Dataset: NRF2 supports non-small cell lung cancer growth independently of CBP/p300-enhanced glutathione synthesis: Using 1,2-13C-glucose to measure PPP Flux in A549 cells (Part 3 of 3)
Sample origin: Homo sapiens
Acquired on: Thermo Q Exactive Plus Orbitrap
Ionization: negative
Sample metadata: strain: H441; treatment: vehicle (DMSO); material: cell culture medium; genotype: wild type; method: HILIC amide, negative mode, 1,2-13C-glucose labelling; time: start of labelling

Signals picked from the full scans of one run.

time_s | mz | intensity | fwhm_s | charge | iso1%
254 | 122.023 | 8.8e4 | 3 | - | -
254 | 95.975 | 8.1e4 | 1 | - | -
254 | 316.847 | 7.3e4 | 4 | - | -
254 | 356.561 | 6.8e4 | 2 | - | -
254 | 94.979 | 8.5e5 | 23 | 1 | 12
254 | 557.101 | 1.1e5 | 5 | 2 | 36
254 | 410.574 | 8.1e4 | 5 | - | -
254 | 197.048 | 7.7e4 | 17 | - | -
254 | 178.842 | 6.1e4 | 10 | - | -
254 | 140.963 | 1.3e5 | 3 | - | -
254 | 378.058 | 5.8e4 | 6 | - | -
255 | 371.065 | 2.5e5 | 5 | - | -
255 | 418.582 | 7.5e4 | 9 | - | -
255 | 250.942 | 7.3e4 | 7 | - | -
255 | 228.370 | 1.6e5 | 3 | 3 | 42
255 | 344.062 | 1.2e5 | 4 | - | -
255 | 282.948 | 9.7e4 | 4 | - | -
255 | 127.039 | 8.2e4 | 4 | - | -
255 | 409.075 | 6.2e4 | 5 | 2 | 80
255 | 343.059 | 6.5e5 | 7 | 2 | 58
255 | 141.010 | 1.2e5 | 1 | - | -
255 | 143.034 | 8.1e4 | 2 | - | -
256 | 424.081 | 6.7e5 | 7 | 2 | 55
256 | 121.028 | 6.5e5 | 50 | - | -
256 | 125.899 | 2.3e5 | 4 | - | -
256 | 246.936 | 8.3e4 | 9 | - | -
256 | 435.071 | 7.7e4 | 5 | - | -
256 | 153.029 | 7.2e4 | 8 | - | -
256 | 321.064 | 7.1e4 | 10 | - | -
256 | 284.990 | 6.8e4 | 15 | - | -
256 | 144.065 | 6.4e4 | 3 | - | -
256 | 279.000 | 6.0e4 | 8 | - | -
256 | 155.063 | 7.2e4 | 13 | - | -
256 | 116.933 | 3.3e5 | 2 | - | -
256 | 282.384 | 1.7e5 | 6 | - | -
256 | 176.016 | 1.1e5 | 5 | - | -
256 | 295.085 | 6.9e4 | 6 | - | -
256 | 173.117 | 6.5e4 | 9 | - | -
256 | 119.024 | 6.3e4 | 8 | - | -
257 | 353.041 | 1.9e5 | 5 | - | -
257 | 217.011 | 1.3e5 | 6 | - | -
257 | 141.023 | 1.2e5 | 3 | - | -
257 | 105.954 | 6.8e4 | 15 | - | -
257 | 101.023 | 2.4e5 | 35 | - | -
257 | 410.585 | 1.9e5 | 7 | - | -
257 | 129.055 | 4.3e5 | 20 | - | -
257 | 125.899 | 2.3e5 | 5 | - | -
257 | 217.013 | 6.7e4 | 4 | - | -
257 | 360.036 | 5.9e4 | 4 | - | -
257 | 364.572 | 2.0e5 | 6 | 2 | 34
258 | 137.026 | 6.9e4 | 3 | - | -
258 | 354.551 | 6.4e4 | 3 | - | -
258 | 411.087 | 5.8e4 | 7 | - | -
258 | 185.045 | 6.0e4 | 11 | - | -
258 | 364.070 | 5.6e5 | 5 | 1 | 12
258 | 267.030 | 8.6e4 | 7 | - | -
258 | 176.842 | 6.9e4 | 3 | - | -
259 | 116.971 | 8.6e4 | 7 | - | -
259 | 130.930 | 7.5e4 | 6 | - | -
259 | 248.844 | 1.3e5 | 4 | - | -
259 | 421.074 | 8.6e4 | 8 | - | -
259 | 155.007 | 7.9e4 | 6 | - | -
259 | 165.021 | 7.6e4 | 6 | - | -
259 | 216.899 | 7.0e4 | 9 | - | -
259 | 410.083 | 4.1e5 | 6 | - | -
259 | 363.554 | 3.8e5 | 11 | - | -
259 | 116.933 | 3.7e5 | 7 | - | -
259 | 283.028 | 6.9e4 | 13 | - | -
259 | 186.076 | 5.7e4 | 2 | - | -
260 | 294.982 | 6.8e4 | 4 | - | -
260 | 143.020 | 2.8e5 | 3 | - | -
260 | 127.075 | 7.9e4 | 25 | - | -
260 | 295.264 | 6.8e4 | 6 | - | -
261 | 61.019 | 1.8e5 | 6 | - | -
261 | 248.990 | 6.9e4 | 3 | - | -
261 | 209.004 | 5.9e4 | 3 | - | -
261 | 223.019 | 7.6e5 | 5 | 1 | 9
261 | 305.023 | 3.8e5 | 5 | 1 | 12
261 | 143.990 | 2.8e5 | 7 | - | -
261 | 88.987 | 2.8e5 | 21 | - | -
261 | 148.969 | 1.3e5 | 8 | - | -
261 | 469.029 | 8.7e4 | 6 | - | -
261 | 173.081 | 7.2e4 | 2 | - | -
261 | 128.003 | 6.1e4 | 6 | - | -
261 | 99.005 | 5.2e5 | 9 | - | -
261 | 101.980 | 8.5e4 | 5 | - | -
261 | 169.877 | 2.5e5 | 5 | - | -
262 | 387.026 | 2.0e5 | 5 | - | -
262 | 120.522 | 5.1e5 | 1 | - | -
262 | 125.899 | 2.5e5 | 5 | - | -
262 | 60.001 | 1.6e5 | 4 | - | -
262 | 113.023 | 8.4e4 | 9 | - | -
262 | 60.019 | 2.5e5 | 1 | - | -
262 | 545.015 | 7.5e4 | 14 | - | -
263 | 141.010 | 2.0e5 | 4 | - | -
263 | 181.009 | 8.8e4 | 5 | - | -
263 | 268.094 | 6.1e4 | 3 | - | -
263 | 216.004 | 5.8e4 | 3 | - | -
263 | 142.995 | 5.7e4 | 6 | - | -
263 | 157.993 | 5.7e4 | 2 | - | -
263 | 381.009 | 2.8e5 | 17 | - | -
263 | 463.012 | 1.7e5 | 14 | - | -
263 | 364.056 | 1.6e5 | 8 | - | -
263 | 153.007 | 1.4e5 | 6 | - | -
263 | 187.133 | 6.2e4 | 9 | - | -
263 | 175.002 | 5.8e5 | 4 | - | -
263 | 169.876 | 2.1e5 | 3 | - | -
263 | 158.993 | 9.1e4 | 7 | - | -
263 | 206.500 | 1.9e5 | 2 | - | -
263 | 137.026 | 7.0e4 | 6 | - | -
264 | 85.998 | 1.6e5 | 2 | - | -
264 | 184.052 | 8.3e4 | 7 | - | -
264 | 339.327 | 7.7e4 | 18 | - | -
264 | 298.060 | 7.0e4 | 4 | - | -
264 | 303.013 | 5.8e4 | 8 | - | -
264 | 371.058 | 2.9e5 | 4 | 3 | 78
264 | 175.503 | 1.5e5 | 2 | - | -
264 | 190.883 | 7.3e4 | 10 | - | -
264 | 323.296 | 6.3e4 | 4 | - | -
264 | 153.029 | 5.8e4 | 9 | - | -
264 | 297.244 | 5.7e4 | 3 | - | -
264 | 285.040 | 8.6e5 | 5 | 1 | 19
264 | 351.012 | 6.1e5 | 5 | 1 | 18
264 | 241.050 | 4.4e5 | 5 | 1 | 17
264 | 61.019 | 1.5e5 | 2 | - | -
264 | 141.070 | 1.5e5 | 8 | - | -
264 | 156.981 | 1.3e5 | 2 | - | -
264 | 82.258 | 8.6e4 | 4 | - | -
264 | 159.102 | 8.0e4 | 4 | - | -
264 | 61.032 | 7.3e4 | 8 | - | -
264 | 169.086 | 6.7e4 | 6 | - | -
264 | 407.008 | 5.9e4 | 2 | - | -
265 | 205.012 | 4.7e5 | 4 | 2 | 19
265 | 249.100 | 1.3e5 | 7 | - | -
265 | 197.060 | 1.3e5 | 5 | - | -
265 | 212.995 | 1.1e5 | 4 | - | -
265 | 328.070 | 9.0e4 | 3 | - | -
265 | 367.040 | 6.9e4 | 5 | - | -
265 | 194.900 | 6.1e4 | 5 | - | -
265 | 125.899 | 2.9e5 | 3 | - | -
265 | 121.022 | 1.1e5 | 2 | - | -
265 | 346.260 | 9.0e4 | 5 | - | -
265 | 116.971 | 7.8e4 | 7 | - | -
265 | 185.081 | 7.3e4 | 7 | - | -
265 | 248.956 | 6.6e4 | 12 | - | -
265 | 130.991 | 2.4e5 | 12 | - | -
265 | 342.567 | 1.3e5 | 3 | 2 | 57
265 | 376.556 | 7.7e4 | 7 | - | -
265 | 155.063 | 7.3e4 | 8 | - | -
265 | 242.872 | 5.9e4 | 2 | - | -
265 | 95.980 | 1.2e5 | 1 | - | -
265 | 137.026 | 7.4e4 | 9 | - | -
266 | 378.386 | 1.4e5 | 4 | - | -
266 | 164.018 | 1.2e5 | 3 | - | -
266 | 176.842 | 8.9e4 | 15 | - | -
266 | 124.990 | 6.5e4 | 5 | - | -
266 | 121.030 | 6.0e4 | 11 | - | -
266 | 173.081 | 5.9e4 | 2 | - | -
266 | 281.248 | 1.0e5 | 6 | - | -
266 | 217.106 | 6.9e4 | 8 | - | -
266 | 447.083 | 6.0e4 | 6 | - | -
267 | 115.039 | 5.9e5 | 87 | - | -
267 | 243.040 | 9.7e4 | 6 | - | -
267 | 372.062 | 8.3e4 | 2 | - | -
267 | 142.040 | 6.5e4 | 6 | - | -
267 | 211.097 | 6.3e4 | 2 | - | -
267 | 294.982 | 6.2e4 | 3 | - | -
267 | 375.553 | 5.4e5 | 7 | 2 | 47
267 | 102.055 | 7.0e4 | 5 | - | -
267 | 126.055 | 7.0e4 | 27 | - | -
267 | 146.024 | 6.4e4 | 3 | - | -
267 | 125.899 | 2.9e5 | 3 | - | -
267 | 730.131 | 1.3e5 | 7 | - | -
267 | 164.019 | 7.5e4 | 4 | - | -
267 | 122.023 | 7.0e4 | 3 | - | -
267 | 105.954 | 6.8e4 | 12 | - | -
267 | 178.842 | 6.6e4 | 7 | - | -
268 | 274.980 | 7.0e4 | 9 | - | -
268 | 409.075 | 5.8e4 | 2 | - | -
268 | 129.055 | 3.9e5 | 17 | - | -
268 | 167.982 | 6.1e4 | 8 | - | -
268 | 731.135 | 6.8e4 | 5 | - | -
268 | 362.399 | 1.6e5 | 7 | - | -
268 | 112.014 | 5.7e4 | 3 | - | -
269 | 242.705 | 2.0e5 | 4 | - | -
269 | 141.010 | 1.4e5 | 5 | - | -
269 | 199.097 | 6.4e4 | 23 | - | -
269 | 124.039 | 6.0e4 | 11 | - | -
269 | 378.720 | 1.0e5 | 7 | - | -
269 | 141.010 | 1.2e5 | 4 | - | -
270 | 125.899 | 2.4e5 | 3 | - | -
270 | 169.876 | 2.3e5 | 6 | - | -
270 | 140.961 | 1.3e5 | 4 | - | -
270 | 361.020 | 1.3e5 | 5 | - | -
270 | 248.846 | 1.1e5 | 8 | - | -
270 | 378.317 | 6.8e4 | 5 | - | -
270 | 364.046 | 3.7e5 | 7 | 2 | 49
270 | 180.006 | 1.1e5 | 4 | - | -
270 | 154.938 | 7.3e4 | 22 | - | -
270 | 122.023 | 6.4e4 | 5 | - | -
270 | 376.406 | 1.1e5 | 8 | 3 | 97
270 | 116.971 | 6.6e4 | 3 | - | -
270 | 557.092 | 6.3e4 | 8 | - | -
270 | 116.933 | 3.8e5 | 5 | - | -
271 | 123.901 | 7.3e5 | 51 | - | -
271 | 144.065 | 5.9e4 | 9 | - | -
271 | 61.032 | 5.8e4 | 3 | - | -
271 | 372.068 | 1.7e5 | 4 | - | -
272 | 141.070 | 1.3e5 | 3 | - | -
272 | 248.956 | 6.5e4 | 1 | - | -
272 | 155.064 | 6.2e4 | 4 | - | -
272 | 362.733 | 1.1e5 | 5 | - | -
272 | 382.069 | 9.1e4 | 2 | - | -
272 | 433.067 | 7.0e4 | 4 | - | -
272 | 283.028 | 5.7e4 | 2 | - | -
272 | 94.979 | 8.4e5 | 3 | - | -
272 | 169.876 | 2.4e5 | 5 | - | -
272 | 141.010 | 1.3e5 | 7 | - | -
272 | 121.040 | 1.0e5 | 4 | - | -
272 | 573.105 | 9.2e4 | 7 | 2 | 84
272 | 137.026 | 8.5e4 | 3 | - | -
272 | 369.726 | 8.5e4 | 3 | - | -
272 | 130.930 | 7.7e4 | 29 | - | -
272 | 125.042 | 5.2e5 | 61 | - | -
272 | 178.972 | 2.6e5 | 30 | - | -
272 | 143.020 | 1.6e5 | 3 | - | -
272 | 416.413 | 1.6e5 | 2 | 3 | 64
272 | 140.962 | 1.3e5 | 3 | - | -
272 | 371.727 | 1.2e5 | 2 | - | -
272 | 298.060 | 8.7e4 | 11 | - | -
272 | 216.992 | 7.6e4 | 8 | - | -
272 | 544.101 | 7.2e4 | 6 | - | -
272 | 216.900 | 6.1e4 | 9 | - | -
273 | 125.899 | 2.6e5 | 4 | - | -
273 | 339.904 | 1.5e5 | 33 | - | -
273 | 141.011 | 1.1e5 | 2 | - | -
273 | 122.032 | 7.3e4 | 7 | - | -
273 | 248.990 | 6.4e4 | 1 | - | -
273 | 132.922 | 2.5e5 | 86 | - | -
273 | 217.011 | 1.3e5 | 6 | - | -
273 | 116.933 | 3.7e5 | 4 | - | -
273 | 407.416 | 1.1e5 | 4 | - | -
274 | 121.040 | 9.3e4 | 10 | - | -
274 | 260.976 | 6.0e4 | 7 | - | -
274 | 155.007 | 7.2e4 | 3 | - | -
274 | 358.944 | 7.3e4 | 27 | - | -
274 | 105.988 | 7.1e4 | 11 | - | -
275 | 140.985 | 2.4e5 | 49 | - | -
275 | 125.899 | 2.3e5 | 1 | - | -
275 | 141.070 | 1.1e5 | 8 | - | -
275 | 143.020 | 1.6e5 | 4 | - | -
275 | 103.955 | 1.1e5 | 87 | - | -
275 | 217.106 | 5.9e4 | 12 | - | -
276 | 155.007 | 6.3e4 | 3 | - | -
276 | 125.899 | 2.6e5 | 2 | - | -
276 | 249.100 | 1.2e5 | 11 | - | -
276 | 407.081 | 1.2e5 | 8 | - | -
276 | 155.063 | 7.1e4 | 9 | - | -
276 | 123.901 | 7.0e5 | 3 | - | -
276 | 250.361 | 4.3e5 | 9 | 3 | 48
276 | 116.933 | 3.8e5 | 2 | - | -
276 | 366.558 | 1.5e5 | 9 | - | -
276 | 295.018 | 1.4e5 | 1 | - | -
276 | 611.125 | 7.0e4 | 2 | - | -
276 | 573.105 | 7.0e4 | 5 | - | -
276 | 145.086 | 6.5e4 | 32 | - | -
277 | 376.045 | 5.8e5 | 9 | 2 | 44
277 | 169.876 | 2.3e5 | 3 | - | -
277 | 243.702 | 2.1e5 | 6 | - | -
277 | 174.946 | 3.8e5 | 73 | - | -
277 | 228.370 | 2.1e5 | 9 | 3 | 59
277 | 368.058 | 7.2e4 | 4 | - | -
277 | 122.023 | 7.2e4 | 2 | - | -
277 | 339.327 | 6.1e4 | 2 | - | -
277 | 92.024 | 5.9e4 | 1 | - | -
277 | 295.353 | 5.9e4 | 6 | - | -
277 | 237.364 | 1.8e5 | 4 | 3 | 40
277 | 222.366 | 8.3e4 | 4 | - | -
277 | 384.730 | 6.7e4 | 3 | - | -
277 | 94.029 | 6.1e4 | 25 | - | -
277 | 576.595 | 5.9e4 | 6 | - | -
278 | 243.368 | 8.8e5 | 8 | - | -
278 | 376.734 | 7.2e5 | 8 | 3 | 56
278 | 78.958 | 5.2e5 | 51 | - | -
278 | 199.043 | 8.5e4 | 5 | - | -
278 | 382.069 | 8.3e4 | 5 | - | -
278 | 248.850 | 5.7e4 | 1 | - | -
278 | 237.030 | 4.0e5 | 6 | - | -
278 | 125.899 | 2.7e5 | 2 | - | -
278 | 277.074 | 1.1e5 | 5 | - | -
278 | 184.380 | 1.1e5 | 4 | - | -
278 | 141.022 | 1.0e5 | 7 | - | -
278 | 281.983 | 6.3e4 | 11 | - | -
278 | 273.891 | 5.8e4 | 69 | - | -
279 | 116.933 | 4.0e5 | 5 | - | -
279 | 565.605 | 2.6e5 | 9 | 2 | 75
279 | 384.396 | 1.5e5 | 3 | - | -
279 | 186.076 | 5.8e4 | 1 | - | -
279 | 194.946 | 5.7e4 | 6 | - | -
279 | 213.706 | 1.0e5 | 2 | - | -
279 | 216.928 | 6.5e4 | 20 | - | -
279 | 141.010 | 9.6e4 | 2 | - | -
279 | 362.071 | 8.6e4 | 1 | - | -
279 | 125.899 | 2.2e5 | 1 | - | -
279 | 384.061 | 2.1e5 | 10 | - | -
279 | 169.876 | 1.7e5 | 1 | - | -
279 | 269.026 | 8.7e4 | 8 | - | -
280 | 244.357 | 1.0e5 | 8 | - | -
280 | 248.990 | 6.7e4 | 4 | - | -
280 | 378.814 | 8.6e4 | 5 | - | -
280 | 183.102 | 7.0e4 | 50 | - | -
281 | 254.959 | 2.2e5 | 44 | - | -
281 | 372.559 | 2.2e5 | 4 | 2 | 52
281 | 321.064 | 1.2e5 | 11 | - | -
281 | 141.010 | 8.5e4 | 2 | - | -
281 | 216.991 | 7.7e4 | 5 | - | -
281 | 116.886 | 7.3e4 | 7 | - | -
281 | 165.021 | 6.6e4 | 17 | - | -
281 | 376.390 | 1.1e5 | 6 | - | -
281 | 378.564 | 8.3e4 | 2 | - | -
281 | 339.327 | 6.3e4 | 17 | - | -
281 | 119.024 | 5.7e4 | 20 | - | -
281 | 125.899 | 2.7e5 | 2 | - | -
281 | 209.040 | 9.3e4 | 6 | - | -
281 | 137.985 | 7.2e4 | 44 | - | -
281 | 216.899 | 6.3e4 | 8 | - | -
281 | 282.298 | 5.7e4 | 6 | - | -
281 | 217.011 | 1.3e5 | 4 | - | -
281 | 248.845 | 1.2e5 | 8 | - | -
281 | 169.873 | 6.6e4 | 19 | - | -
281 | 347.044 | 6.3e4 | 4 | - | -
281 | 382.574 | 6.2e4 | 2 | - | -
281 | 381.736 | 6.2e4 | 3 | - | -
281 | 242.705 | 5.7e4 | 5 | - | -
282 | 325.311 | 7.6e4 | 18 | - | -
282 | 143.020 | 9.1e4 | 2 | - | -
282 | 505.088 | 8.9e4 | 4 | 3 | 60
282 | 95.975 | 5.9e4 | 15 | - | -
282 | 169.877 | 2.4e5 | 4 | - | -
282 | 133.013 | 1.5e5 | 9 | - | -
282 | 125.899 | 2.2e5 | 1 | - | -
282 | 218.963 | 5.9e4 | 4 | - | -
282 | 297.171 | 5.9e4 | 3 | - | -
283 | 273.883 | 2.5e5 | 48 | - | -
283 | 141.070 | 8.7e4 | 7 | - | -
283 | 141.010 | 7.6e4 | 3 | - | -
283 | 364.070 | 6.6e4 | 2 | - | -
283 | 143.020 | 1.2e5 | 4 | - | -
283 | 249.100 | 1.0e5 | 7 | - | -
283 | 260.976 | 6.6e4 | 9 | - | -
283 | 251.030 | 6.6e4 | 4 | - | -
284 | 267.233 | 7.3e4 | 11 | - | -
284 | 141.019 | 2.1e5 | 2 | - | -
284 | 155.007 | 7.3e4 | 9 | - | -
285 | 124.990 | 8.1e4 | 37 | - | -
285 | 407.416 | 6.5e4 | 3 | - | -
285 | 123.901 | 7.7e5 | 19 | - | -
285 | 125.899 | 2.8e5 | 3 | - | -
285 | 382.066 | 1.2e5 | 3 | 3 | 65
285 | 216.992 | 7.0e4 | 12 | - | -
285 | 178.842 | 5.9e4 | 18 | - | -
285 | 217.011 | 1.3e5 | 2 | - | -
285 | 378.563 | 1.0e5 | 3 | - | -
285 | 424.081 | 7.1e4 | 3 | - | -
285 | 401.078 | 6.7e4 | 3 | - | -
285 | 283.228 | 6.2e4 | 14 | - | -
285 | 373.062 | 6.0e4 | 3 | - | -
285 | 159.029 | 5.7e4 | 3 | - | -
285 | 217.106 | 6.3e4 | 8 | - | -
285 | 199.097 | 5.7e4 | 15 | - | -
286 | 196.902 | 2.2e5 | 42 | - | -
286 | 127.896 | 1.4e5 | 10 | - | -
286 | 134.864 | 7.1e4 | 32 | - | -
286 | 141.021 | 7.8e4 | 4 | - | -
286 | 155.063 | 7.7e4 | 9 | - | -
286 | 295.018 | 7.6e4 | 1 | - | -
286 | 121.040 | 6.9e4 | 9 | - | -
286 | 116.969 | 6.1e4 | 11 | - | -
286 | 274.880 | 1.1e5 | 20 | - | -
286 | 510.763 | 1.0e5 | 4 | - | -
286 | 167.982 | 5.9e4 | 6 | - | -
287 | 125.899 | 2.8e5 | 4 | - | -
288 | 378.065 | 1.3e5 | 9 | - | -
288 | 288.542 | 6.5e4 | 2 | - | -
288 | 376.724 | 6.1e4 | 3 | - | -
288 | 192.911 | 3.2e5 | 53 | - | -
288 | 169.876 | 2.0e5 | 6 | - | -
288 | 216.900 | 5.8e4 | 12 | - | -
288 | 154.938 | 7.7e4 | 4 | - | -
288 | 384.723 | 2.7e5 | 7 | - | -
288 | 60.001 | 1.6e5 | 4 | - | -
288 | 217.011 | 1.6e5 | 3 | - | -
288 | 248.846 | 9.7e4 | 4 | - | -
288 | 185.081 | 6.2e4 | 26 | - | -
289 | 371.393 | 8.9e4 | 3 | - | -
289 | 105.954 | 6.5e4 | 21 | - | -
289 | 334.938 | 6.1e4 | 13 | - | -
289 | 377.061 | 1.2e6 | 17 | - | -
289 | 288.040 | 1.7e5 | 6 | - | -
289 | 377.730 | 3.6e5 | 8 | - | -
